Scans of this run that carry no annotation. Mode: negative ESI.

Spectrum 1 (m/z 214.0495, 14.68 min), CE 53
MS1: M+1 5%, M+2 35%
<m_z>79.9062 113.0261 173.1134 188.0329</m_z>
<height>83.6 86.4 89.1 100.0</height>

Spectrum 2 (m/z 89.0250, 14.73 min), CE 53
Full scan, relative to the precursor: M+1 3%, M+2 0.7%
<m_z>71.0140 87.0093 89.0250</m_z>
<height>3.1 2.0 100.0</height>

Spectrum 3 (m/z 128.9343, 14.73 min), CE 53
<m_z>55.5440 57.1395 63.7426 67.2657 75.3948 84.9436 93.1754</m_z>
<height>21.0 22.5 19.3 22.8 20.8 100.0 24.7</height>

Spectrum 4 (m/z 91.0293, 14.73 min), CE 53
<m_z>52.7564 65.5627 69.8922 78.6604 91.0294</m_z>
<height>31.9 32.1 30.8 36.7 100.0</height>

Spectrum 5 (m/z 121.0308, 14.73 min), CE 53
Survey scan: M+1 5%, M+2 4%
<m_z>51.8717 66.0990 69.3313 73.4509 74.6289 98.1620 121.0309</m_z>
<height>10.6 12.0 10.6 11.9 11.4 12.1 100.0</height>

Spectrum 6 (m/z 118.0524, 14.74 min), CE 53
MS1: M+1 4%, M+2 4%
<m_z>51.6795 53.6093 72.0090 73.8832 74.0250</m_z>
<height>37.5 38.5 49.6 44.5 100.0</height>

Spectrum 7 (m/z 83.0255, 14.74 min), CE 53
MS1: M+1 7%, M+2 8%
<m_z>61.0112 65.7808 76.9510 83.0256</m_z>
<height>22.7 24.5 23.8 100.0</height>

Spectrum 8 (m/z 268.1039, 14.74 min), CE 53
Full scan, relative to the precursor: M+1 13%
<m_z>58.9639 93.9345 106.8603 107.1006 107.1083</m_z>
<height>84.7 100.0 89.1 90.5 94.8</height>

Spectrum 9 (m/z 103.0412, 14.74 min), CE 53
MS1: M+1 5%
<m_z>94.8467 97.4659</m_z>
<height>79.2 100.0</height>

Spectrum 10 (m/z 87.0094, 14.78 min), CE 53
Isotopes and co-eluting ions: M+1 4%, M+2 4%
<m_z>50.4958 83.6476 87.0095</m_z>
<height>19.6 21.4 100.0</height>

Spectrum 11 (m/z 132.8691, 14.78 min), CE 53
<m_z>53.0098 54.4033 58.6341 61.0941 64.4959 69.7157 85.4123 86.2445 89.2832 90.3975 106.8268 132.8693</m_z>
<height>5.2 5.5 6.3 4.9 7.0 5.3 7.2 6.1 5.5 6.6 6.8 100.0</height>

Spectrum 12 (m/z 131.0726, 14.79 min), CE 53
<m_z>56.5213 66.4873 74.9941 79.1602 85.0663 102.9896 109.4254</m_z>
<height>26.9 33.3 61.6 28.9 40.8 100.0 32.0</height>

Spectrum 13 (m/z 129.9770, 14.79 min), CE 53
<m_z>54.2786 57.1919 57.2934 61.9881 72.5901 89.2444 96.9067</m_z>
<height>52.7 66.6 61.9 100.0 83.9 89.9 75.4</height>

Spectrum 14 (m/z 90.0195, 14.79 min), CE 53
<m_z>79.7633</m_z>
<height>100.0</height>

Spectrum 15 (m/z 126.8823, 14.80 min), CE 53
<m_z>50.9756 64.7027 78.2831 82.9466 108.3350 118.1176</m_z>
<height>12.1 11.5 13.1 100.0 13.3 13.1</height>

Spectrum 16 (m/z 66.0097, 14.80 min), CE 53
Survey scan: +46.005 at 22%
<m_z>61.9608 64.1990 66.0098</m_z>
<height>8.0 6.1 100.0</height>

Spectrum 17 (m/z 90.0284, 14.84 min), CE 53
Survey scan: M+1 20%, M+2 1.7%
<m_z>53.2024 72.6095 86.5511 90.0285</m_z>
<height>4.8 5.5 5.4 100.0</height>

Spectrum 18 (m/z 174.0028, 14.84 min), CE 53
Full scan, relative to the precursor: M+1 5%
<m_z>56.4826 58.2709 61.9883 62.1130 67.1188 69.4515 135.9538</m_z>
<height>4.1 3.7 100.0 3.8 4.2 5.2 4.6</height>

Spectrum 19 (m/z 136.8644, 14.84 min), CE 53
<m_z>58.8889 79.7742 80.7903 93.0355 129.5062 136.8643</m_z>
<height>25.9 21.9 23.2 81.9 22.2 100.0</height>

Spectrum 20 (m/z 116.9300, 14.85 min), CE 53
<m_z>58.5641 61.8060 63.5350 73.0299 74.3243 99.9272 103.3520 116.9299</m_z>
<height>22.4 17.4 19.7 45.3 20.9 100.0 23.2 63.9</height>

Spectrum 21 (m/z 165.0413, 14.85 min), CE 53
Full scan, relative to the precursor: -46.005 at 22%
<m_z>54.6837 69.8690 75.0088 91.9775 95.2323 119.4358 165.0418</m_z>
<height>30.9 39.9 100.0 33.5 35.1 44.3 72.6</height>

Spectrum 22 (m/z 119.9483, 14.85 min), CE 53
<m_z>50.3336 53.6035 61.9882 70.3344 77.9419</m_z>
<height>15.0 16.5 100.0 17.7 17.1</height>

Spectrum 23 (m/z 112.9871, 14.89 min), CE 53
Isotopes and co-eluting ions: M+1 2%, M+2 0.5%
<m_z>58.4202 59.2527 64.2918 65.8121 68.9958 85.0302 112.9870</m_z>
<height>3.0 3.4 3.4 3.5 100.0 3.6 4.8</height>

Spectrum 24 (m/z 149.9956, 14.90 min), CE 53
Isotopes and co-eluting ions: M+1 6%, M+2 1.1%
<m_z>53.8105 56.4593 56.8219 60.5640 67.9585 72.5907 77.2879 107.5065 121.6915 123.8311 149.9953</m_z>
<height>57.1 56.0 53.8 63.5 67.6 65.9 79.8 65.7 80.2 70.0 100.0</height>

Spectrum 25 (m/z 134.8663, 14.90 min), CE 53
<m_z>71.0145 75.0090 89.0254 103.9616 104.9747 122.9310 134.8669</m_z>
<height>7.5 23.5 6.7 6.3 6.0 6.3 100.0</height>

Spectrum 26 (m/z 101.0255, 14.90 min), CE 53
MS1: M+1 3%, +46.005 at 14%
<m_z>62.6009 69.0175 69.1076</m_z>
<height>100.0 94.4 91.9</height>

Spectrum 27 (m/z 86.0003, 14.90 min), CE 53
<m_z>51.4890 62.0699 69.3584 86.0001</m_z>
<height>17.8 15.3 24.1 100.0</height>

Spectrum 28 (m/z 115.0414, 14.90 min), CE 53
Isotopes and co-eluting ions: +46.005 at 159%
<m_z>51.8745 55.6922 56.2498 58.4999 61.8833 79.0109 80.2925 91.9761</m_z>
<height>69.9 75.6 65.8 67.5 77.9 85.3 76.9 100.0</height>

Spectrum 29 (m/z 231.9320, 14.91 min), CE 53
<m_z>53.5476 57.0686 84.6345 99.5737 99.9267 104.7915 157.5941</m_z>
<height>72.7 64.7 69.7 67.7 100.0 79.5 79.7</height>

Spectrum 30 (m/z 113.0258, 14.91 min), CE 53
<m_z>68.9959 71.0850 79.9575</m_z>
<height>100.0 3.5 3.4</height>

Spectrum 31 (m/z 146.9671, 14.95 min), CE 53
<m_z>61.9883 87.9261 89.0251 102.9496</m_z>
<height>100.0 7.0 7.5 8.9</height>

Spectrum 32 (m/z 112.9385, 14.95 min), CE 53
<m_z>63.9835 68.9958 79.9579 112.9387</m_z>
<height>3.8 100.0 12.0 14.4</height>

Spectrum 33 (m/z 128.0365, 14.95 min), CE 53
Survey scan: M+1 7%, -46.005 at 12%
<m_z>57.9609 83.0679 110.4842 128.0365</m_z>
<height>34.8 34.1 44.3 100.0</height>

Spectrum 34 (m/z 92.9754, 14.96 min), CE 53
<m_z>55.6025 57.4318 60.4075 79.6529</m_z>
<height>78.7 75.0 78.9 100.0</height>

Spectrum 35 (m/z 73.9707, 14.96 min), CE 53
<m_z>70.7349</m_z>
<height>100.0</height>

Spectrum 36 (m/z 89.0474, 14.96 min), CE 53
<m_z>71.0140 87.0095</m_z>
<height>100.0 76.4</height>

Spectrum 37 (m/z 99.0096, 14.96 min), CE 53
<m_z>57.1014 68.4786</m_z>
<height>89.4 100.0</height>

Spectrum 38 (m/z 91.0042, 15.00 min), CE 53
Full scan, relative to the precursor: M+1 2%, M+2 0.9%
<m_z>52.2014 53.8102 54.2941 55.3588 62.5956</m_z>
<height>85.1 100.0 82.2 91.6 94.5</height>

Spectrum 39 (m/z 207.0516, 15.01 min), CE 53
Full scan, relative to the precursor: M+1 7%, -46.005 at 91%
<m_z>72.2799 76.5822 82.3760 85.9840 113.6447 151.5098 200.7239</m_z>
<height>86.0 77.0 79.7 87.5 97.4 82.7 100.0</height>

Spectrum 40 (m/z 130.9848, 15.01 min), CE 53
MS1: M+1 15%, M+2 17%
<m_z>74.9942 79.0594 85.0665 102.9900</m_z>
<height>50.3 17.5 32.9 100.0</height>

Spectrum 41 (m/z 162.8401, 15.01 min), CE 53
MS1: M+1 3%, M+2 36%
<m_z>50.0815 51.5392 59.5889 95.1468 114.1966 143.3478 162.8413</m_z>
<height>42.7 47.1 56.2 59.4 56.1 61.9 100.0</height>

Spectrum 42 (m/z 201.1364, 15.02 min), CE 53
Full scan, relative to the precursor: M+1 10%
<m_z>51.9473 89.0254 156.0787 185.1089 201.1369</m_z>
<height>28.7 100.0 43.5 35.7 54.3</height>

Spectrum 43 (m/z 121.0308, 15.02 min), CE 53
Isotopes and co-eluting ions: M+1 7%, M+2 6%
<m_z>61.9883 87.9481 94.0306 109.0032</m_z>
<height>100.0 43.0 82.4 40.0</height>

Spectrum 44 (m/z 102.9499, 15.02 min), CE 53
<m_z>57.0344 59.0137 73.0298 74.9938 100.9114</m_z>
<height>30.9 100.0 44.3 27.9 28.6</height>

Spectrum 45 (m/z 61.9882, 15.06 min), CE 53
<m_z>61.9883</m_z>
<height>100.0</height>

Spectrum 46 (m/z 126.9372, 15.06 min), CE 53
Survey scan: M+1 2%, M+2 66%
<m_z>52.9421 82.9465 93.0495</m_z>
<height>32.2 100.0 33.3</height>

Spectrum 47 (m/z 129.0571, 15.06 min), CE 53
<m_z>60.4369 74.0183 84.9438 105.8407 117.4144 127.2916 129.0575</m_z>
<height>37.0 42.8 100.0 50.6 45.3 46.2 43.4</height>

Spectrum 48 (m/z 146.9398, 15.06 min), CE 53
<m_z>58.9588 61.9883 87.9260 89.0252 102.9500</m_z>
<height>3.7 100.0 7.1 3.3 10.2</height>

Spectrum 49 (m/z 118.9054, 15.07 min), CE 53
<m_z>51.4211 54.8051 55.9180 59.0136 60.4133 116.1518</m_z>
<height>76.2 73.6 72.8 100.0 77.3 89.0</height>

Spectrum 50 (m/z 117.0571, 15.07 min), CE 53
<m_z>71.0269 86.7227 93.3927 99.9270</m_z>
<height>41.0 41.2 41.5 100.0</height>

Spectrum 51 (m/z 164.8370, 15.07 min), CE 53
<m_z>75.0091 124.0205 134.0072 143.1312</m_z>
<height>100.0 59.4 73.5 62.5</height>

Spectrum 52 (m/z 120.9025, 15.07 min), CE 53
<m_z>54.2263 59.7810 60.7154 63.7905 85.5695 89.2080 104.0282</m_z>
<height>69.0 71.0 100.0 77.7 77.3 85.1 71.0</height>

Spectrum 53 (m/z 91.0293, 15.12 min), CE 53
<m_z>54.0333 56.6195 60.1618 70.7788 72.4446 80.1392 91.0294</m_z>
<height>38.5 40.3 39.9 40.1 53.0 35.4 100.0</height>

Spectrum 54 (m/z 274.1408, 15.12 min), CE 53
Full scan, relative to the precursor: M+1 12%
<m_z>63.9016 70.0443 73.0397 91.9743 145.0999 274.1416</m_z>
<height>19.1 20.9 23.8 32.4 68.6 100.0</height>

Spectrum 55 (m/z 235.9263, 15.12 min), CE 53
<m_z>72.0251 95.1268 110.0780 136.9879</m_z>
<height>95.4 87.8 100.0 90.2</height>

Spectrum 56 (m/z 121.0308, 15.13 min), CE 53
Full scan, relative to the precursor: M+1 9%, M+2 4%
<m_z>63.6914 87.1707 98.7687 108.0229 111.5823 121.0308</m_z>
<height>17.0 19.1 21.5 28.5 23.7 100.0</height>

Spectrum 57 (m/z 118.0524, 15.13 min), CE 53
<m_z>51.7525 54.3569 69.8201 74.0249 112.1033</m_z>
<height>80.3 85.2 90.3 99.1 100.0</height>

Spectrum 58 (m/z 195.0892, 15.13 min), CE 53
<m_z>63.9190 75.0091 81.0464</m_z>
<height>48.4 100.0 84.8</height>

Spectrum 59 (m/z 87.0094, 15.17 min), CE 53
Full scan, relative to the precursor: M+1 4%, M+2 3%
<m_z>55.5233 87.0095</m_z>
<height>20.3 100.0</height>

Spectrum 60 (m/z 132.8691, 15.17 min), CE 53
<m_z>51.2972 51.4250 57.3458 63.1187 86.5552 88.0770 132.8692</m_z>
<height>5.2 5.0 5.6 5.5 8.0 6.1 100.0</height>

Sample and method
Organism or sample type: Rattus norvegicus
MS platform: Thermo Q Exactive Orbitrap
Treatment: vehicle (saline)
Time: 3 weeks treatment
Health: control (group housed)
Material: serum
Run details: chromatography: HILIC; SeQuant ZIC-HILIC (150 x 2.1mm,5um); group: Control
Data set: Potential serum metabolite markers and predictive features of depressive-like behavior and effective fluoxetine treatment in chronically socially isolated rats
